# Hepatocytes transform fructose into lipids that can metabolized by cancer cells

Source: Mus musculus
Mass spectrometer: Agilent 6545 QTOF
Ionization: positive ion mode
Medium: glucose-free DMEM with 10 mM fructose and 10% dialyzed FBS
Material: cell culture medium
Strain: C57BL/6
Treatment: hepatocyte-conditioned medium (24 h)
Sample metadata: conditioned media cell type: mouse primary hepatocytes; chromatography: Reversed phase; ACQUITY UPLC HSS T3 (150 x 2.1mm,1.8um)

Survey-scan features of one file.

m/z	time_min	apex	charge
453.4	6.52	3.2e2	-
484.4	6.53	2.9e2	-
501.4	6.53	2.5e2	-
660.5	6.55	2.5e2	-
486.3	6.56	4.4e2	-
1012.7	6.57	3.4e2	-
1342.7	6.57	2.7e2	-
551.3	6.57	2.4e2	-
390.9	6.58	3.5e2	-
836.8	6.58	3.0e2	-
257.3	6.58	2.7e2	-
908.6	6.58	2.9e2	-
1298.7	6.60	3.7e2	-
214.9	6.62	3.9e2	-
952.6	6.63	3.0e2	-
616.5	6.66	3.2e2	-
1100.8	6.67	3.8e2	-
484.4	6.68	3.4e2	-
501.4	6.69	3.9e2	-
864.5	6.70	3.7e2	-
1320.7	6.72	4.7e2	-
678.5	6.73	3.3e2	-
610.8	6.73	3.0e2	-
936.6	6.73	3.2e2	-
572.4	6.74	3.5e2	-
820.5	6.75	3.8e2	-
264.9	6.76	3.3e2	-
660.6	6.76	3.0e2	-
1342.7	6.77	3.5e2	-
1298.7	6.77	3.2e2	-
440.4	6.78	4.0e2	-
1166.7	6.79	3.8e2	-
776.5	6.79	3.5e2	-
634.5	6.79	3.3e2	-
321.2	6.80	3.7e2	-
214.9	6.80	3.4e2	-
434.8	6.82	4.9e2	-
528.9	6.82	3.1e2	-
512.3	6.83	2.6e2	-
892.5	6.86	3.2e2	-
672.4	6.86	3.0e2	-
462.8	6.87	4.8e2	-
716.4	6.87	4.3e2	-
484.4	6.88	4.0e2	-
1012.7	6.88	3.6e2	-
632.8	6.88	3.1e2	-
616.5	6.92	2.9e2	-
776.5	6.93	2.4e2	-
390.9	6.94	2.9e2	-
572.4	6.95	4.2e2	-
908.6	6.98	4.2e2	-
394.4	6.98	3.5e2	-
952.6	7.03	2.6e2	-
590.4	7.04	3.5e2	-
411.2	7.05	3.9e2	-
1012.7	7.05	3.2e2	-
528.9	7.06	3.0e2	-
892.5	7.07	3.4e2	-
264.9	7.07	3.1e2	-
434.8	7.07	4.3e2	-
588.8	7.07	3.6e2	-
528.4	7.10	3.1e2	-
634.5	7.11	2.2e2	-
864.5	7.12	3.5e2	-
952.6	7.12	3.0e2	-
264.9	7.17	3.6e2	-
1298.7	7.17	2.7e2	-
572.4	7.19	3.4e2	-
660.6	7.21	2.7e2	-
214.9	7.23	4.7e2	-
616.5	7.25	4.2e2	-
678.5	7.25	2.7e2	-
908.6	7.26	3.0e2	-
390.9	7.26	2.8e2	-
1012.7	7.26	2.7e2	-
372.4	7.27	3.6e2	-
528.9	7.29	3.3e2	-
864.5	7.29	2.8e2	-
660.7	7.31	3.0e2	-
236.9	7.31	2.8e2	-
588.8	7.31	2.8e2	-
892.5	7.32	4.0e2	-
425.2	7.34	2.5e2	-
528.9	7.39	2.7e2	-
908.6	7.40	3.4e2	-
696.4	7.42	3.7e2	-
697.3	7.44	4.1e2	-
741.4	7.44	2.7e2	-
640.3	7.45	3.4e2	-
628.5	7.45	3.2e2	-
257.3	7.46	2.6e2	-
864.5	7.46	3.1e2	-
820.5	7.52	3.6e2	-
672.4	7.52	3.5e2	-
584.5	7.53	3.8e2	-
528.4	7.54	3.9e2	-
660.7	7.55	3.2e2	-
588.8	7.55	2.9e2	-
1166.7	7.58	3.2e2	-
434.8	7.58	2.8e2	-
776.5	7.58	2.8e2	-
632.8	7.58	2.5e2	-
214.9	7.59	3.3e2	-
543.3	7.59	3.2e2	-
473.4	7.60	3.0e2	-
610.8	7.60	4.1e2	-
1320.7	7.60	3.0e2	-
616.5	7.61	3.5e2	-
236.9	7.62	3.9e2	-
908.6	7.63	3.5e2	-
572.4	7.65	3.7e2	-
660.8	7.65	3.6e2	-
864.5	7.66	3.4e2	-
354.3	7.67	4.6e2	-
430.4	7.68	4.5e2	-
836.8	7.68	3.4e2	-
584.5	7.69	2.8e2	-
588.8	7.70	3.4e2	-
565.4	7.70	2.9e2	-
540.4	7.70	4.2e2	-
214.9	7.70	3.2e2	-
1320.7	7.71	2.9e2	-
1166.7	7.72	2.9e2	-
610.8	7.73	3.8e2	-
528.4	7.75	3.2e2	-
756.4	7.80	4.7e2	-
1100.8	7.80	2.9e2	-
770.5	7.80	2.9e2	-
390.9	7.80	2.7e2	-
1188.7	7.81	2.4e2	-
473.4	7.84	4.2e2	-
214.9	7.85	3.5e2	-
496.4	7.87	4.6e2	-
660.7	7.87	3.1e2	-
1012.7	7.89	3.1e2	-
908.6	7.91	3.1e2	-
590.4	7.92	2.6e2	-
660.7	7.93	3.4e2	-
528.4	7.99	3.3e2	-
355.3	8.05	3.9e2	-
434.8	8.06	4.0e2	-
672.4	8.07	4.3e2	-
1320.7	8.08	2.9e2	-
528.4	8.08	2.7e2	-
572.4	8.09	2.7e2	-
484.4	8.09	3.0e2	-
214.9	8.10	4.1e2	-
892.5	8.10	3.0e2	-
1012.7	8.14	3.3e2	-
281.3	8.17	3.3e2	-
660.8	8.18	3.5e2	-
484.4	8.18	3.5e2	-
473.4	8.23	3.8e2	-
456.8	8.24	2.4e2	-
836.8	8.26	3.6e2	-
632.8	8.27	2.7e2	-
892.5	8.31	3.2e2	-
425.2	8.33	2.6e2	-
1012.7	8.35	3.4e2	-
990.7	8.37	5.2e2	-
660.7	8.37	3.6e2	-
632.8	8.37	3.0e2	-
716.4	8.38	3.7e2	-
484.4	8.40	3.2e2	-
572.4	8.41	4.4e2	-
257.3	8.42	4.4e2	-
281.3	8.43	2.7e2	-
936.6	8.47	2.6e2	-
892.5	8.47	3.7e2	-
1166.7	8.47	3.5e2	-
588.8	8.47	3.1e2	-
265.3	8.49	3.0e2	-
572.4	8.50	3.0e2	-
473.4	8.53	4.2e2	-
616.5	8.53	2.7e2	-
528.4	8.54	3.2e2	-
456.8	8.54	3.0e2	-
236.9	8.61	2.9e2	-
572.4	8.61	2.9e2	-
632.8	8.62	4.1e2	-
836.8	8.62	3.8e2	-
610.8	8.63	3.2e2	-
645.5	8.64	4.1e2	-
660.8	8.67	3.5e2	-
616.5	8.70	3.2e2	-
716.4	8.70	2.8e2	-
214.9	8.71	3.6e2	-
572.4	8.71	3.0e2	-
660.8	8.72	3.3e2	-
398.4	8.77	4.3e2	-
660.7	8.79	2.6e2	-
601.4	8.81	3.0e2	-
672.4	8.81	2.5e2	-
716.4	8.81	3.8e2	-
1166.7	8.82	2.7e2	-
214.9	8.83	3.3e2	-
412.9	8.84	4.1e2	-
660.6	8.84	3.2e2	-
257.3	8.86	3.6e2	-
1122.7	8.88	3.6e2	-
1012.7	8.89	3.0e2	-
572.4	8.90	3.5e2	-
198.2	8.90	3.5e2	-
528.4	8.90	3.5e2	-
266.2	8.91	4.6e2	-
836.8	8.91	3.8e2	-
610.8	8.91	3.6e2	-
440.4	8.91	3.1e2	-
660.8	8.91	4.2e2	-
165.2	8.91	4.0e2	-
459.4	8.91	3.3e2	-
362.3	8.91	3.1e2	-
936.6	8.91	2.9e2	-
270.2	8.92	2.6e2	-
227.2	8.93	4.6e2	-
236.9	8.93	3.9e2	-
557.4	8.96	3.6e2	-
1012.7	8.97	3.8e2	-
1034.7	9.05	3.4e2	-
528.9	9.05	2.5e2	-
1166.7	9.06	3.7e2	-
529.4	9.07	3.4e2	-
1012.7	9.09	4.0e2	-
265.3	9.09	2.9e2	-
616.5	9.10	3.3e2	-
574.4	9.11	4.2e2	-
528.4	9.11	4.5e2	-
716.4	9.11	3.6e2	-
660.7	9.13	3.7e2	-
456.8	9.15	3.8e2	-
214.9	9.17	3.7e2	-
864.5	9.17	3.1e2	-
632.8	9.18	3.0e2	-
1166.7	9.20	3.7e2	-
892.5	9.21	2.7e2	-
836.8	9.23	4.3e2	-
572.4	9.23	3.1e2	-
236.9	9.25	3.1e2	-
528.4	9.25	2.7e2	-
892.5	9.30	3.1e2	-
412.9	9.30	4.6e2	-
434.8	9.32	4.3e2	-
214.9	9.32	4.0e2	-
1012.7	9.32	2.6e2	-
716.4	9.33	3.7e2	-
660.5	9.35	3.1e2	-
1166.7	9.35	2.6e2	-
1012.7	9.39	3.8e2	-
748.8	9.40	5.4e2	-
236.9	9.41	3.2e2	-
704.5	9.41	2.9e2	-
528.4	9.43	4.1e2	-
726.8	9.43	3.7e2	-
257.3	9.43	3.5e2	-
1122.7	9.44	3.0e2	-
181.2	9.45	5.0e2	-
163.1	9.45	4.9e2	-
572.4	9.45	3.4e2	-
211.2	9.45	5.2e2	-
266.2	9.45	5.0e2	-
175.1	9.46	5.4e2	-
434.8	9.46	4.3e2	-
616.5	9.47	3.1e2	-
236.9	9.48	3.7e2	-
540.3	9.49	4.1e2	-
681.5	9.55	3.1e2	-
682.8	9.56	3.5e2	-
724.4	9.56	3.3e2	-
632.8	9.59	3.6e2	-
484.4	9.60	3.4e2	-
1166.7	9.60	3.0e2	-
572.4	9.64	3.5e2	-
748.8	9.68	5.1e2	-
681.5	9.70	2.8e2	-
632.8	9.73	2.7e2	-
659.4	9.74	3.2e2	-
540.3	9.74	3.9e2	-
804.5	9.76	4.4e2	-
748.8	9.79	5.4e2	-
748.8	9.82	4.8e2	-
738.4	9.82	4.8e2	-
408.3	9.82	3.1e2	-
610.8	9.83	3.0e2	-
848.5	9.85	3.2e2	-
716.4	9.86	3.7e2	-
632.8	9.86	2.9e2	-
820.5	9.88	2.6e2	-
703.5	9.89	3.3e2	-
682.0	9.90	4.3e2	1
456.8	9.93	3.3e2	-
726.8	9.93	3.0e2	-
563.6	9.93	3.0e2	-
572.4	9.93	3.9e2	-
1166.7	9.93	3.2e2	-
484.4	9.95	3.9e2	-
858.7	9.95	3.1e2	-
660.0	9.96	3.5e2	-
528.4	9.97	4.1e2	-
654.8	9.97	3.4e2	-
682.8	9.99	3.6e2	-
908.6	9.99	2.6e2	-
748.8	10.00	4.6e2	-
593.4	10.01	3.5e2	-
236.9	10.03	3.1e2	-
214.9	10.06	4.3e2	-
748.7	10.07	5.2e2	-
638.0	10.08	3.9e2	-
704.5	10.12	3.9e2	-
748.8	10.13	5.2e2	-
892.5	10.13	3.4e2	-
660.0	10.14	4.0e2	-
632.8	10.14	3.9e2	-
682.8	10.14	3.5e2	-
456.8	10.15	3.8e2	-
703.5	10.16	3.7e2	-
880.7	10.16	3.0e2	-
924.8	10.16	2.7e2	-
616.0	10.17	3.9e2	-
257.3	10.17	4.5e2	-
593.9	10.18	3.7e2	-
266.2	10.18	2.8e2	-
434.8	10.20	4.5e2	-
610.8	10.20	3.8e2	-
236.9	10.21	5.3e2	-
836.8	10.21	4.6e2	-
278.2	10.21	3.8e2	-
484.4	10.21	3.8e2	-
301.2	10.22	5.3e2	-
214.9	10.22	4.6e2	-
262.3	10.22	3.3e2	-
412.9	10.22	5.3e2	-
228.2	10.23	4.6e2	-
302.2	10.24	5.2e2	-
725.5	10.24	3.8e2	-
1144.7	10.24	2.7e2	-
265.3	10.25	4.0e2	-
1166.7	10.25	2.8e2	-
431.4	10.26	3.1e2	-
523.3	10.26	2.9e2	-
1012.7	10.27	4.0e2	-
565.6	10.27	3.7e2	-
224.9	10.27	4.2e2	-
473.4	10.29	4.7e2	-
858.7	10.29	3.1e2	-
704.0	10.32	3.3e2	-
725.5	10.32	4.9e2	-
716.4	10.33	3.6e2	-
528.4	10.34	3.3e2	-
682.8	10.34	3.3e2	-
682.0	10.37	4.2e2	-
484.4	10.37	2.9e2	-
593.9	10.38	4.4e2	-
892.5	10.40	3.6e2	-
458.4	10.42	5.0e2	-
748.8	10.42	4.0e2	-
703.5	10.46	5.3e2	-
704.0	10.48	4.5e2	-
456.8	10.49	4.1e2	-
632.8	10.49	3.1e2	-
610.8	10.51	3.0e2	-
654.8	10.55	3.1e2	-
836.8	10.56	4.9e2	-
293.3	10.56	3.4e2	-
619.6	10.57	4.8e2	-
892.5	10.57	3.4e2	-
591.6	10.58	5.3e2	-
804.5	10.61	4.5e2	-
726.0	10.63	2.7e2	-
848.5	10.65	4.0e2	-
440.4	10.66	2.8e2	-
638.5	10.67	3.7e2	-
473.4	10.67	2.9e2	-
236.9	10.68	3.5e2	-
549.9	10.71	3.7e2	-
214.9	10.71	3.0e2	-
423.3	10.71	2.8e2	-
704.0	10.72	3.9e2	-
858.7	10.75	3.8e2	-
748.7	10.77	3.5e2	-
1144.7	10.77	2.3e2	-
1012.7	10.79	3.2e2	-
892.5	10.80	3.4e2	-
760.5	10.81	4.6e2	-
703.5	10.81	4.4e2	-
610.8	10.81	3.4e2	-
224.9	10.82	4.3e2	-
654.8	10.82	2.9e2	-
505.4	10.84	4.0e2	-
704.5	10.84	3.8e2	-
880.7	10.85	2.3e2	-
748.8	10.85	4.7e2	-
726.0	10.87	2.6e2	-
484.4	10.88	3.7e2	-
593.9	10.90	4.8e2	-
236.9	10.90	4.1e2	-
792.8	10.91	5.1e2	-
748.8	10.91	4.7e2	-
594.4	10.91	2.6e2	-
880.7	10.98	3.2e2	-
632.8	10.99	3.2e2	-
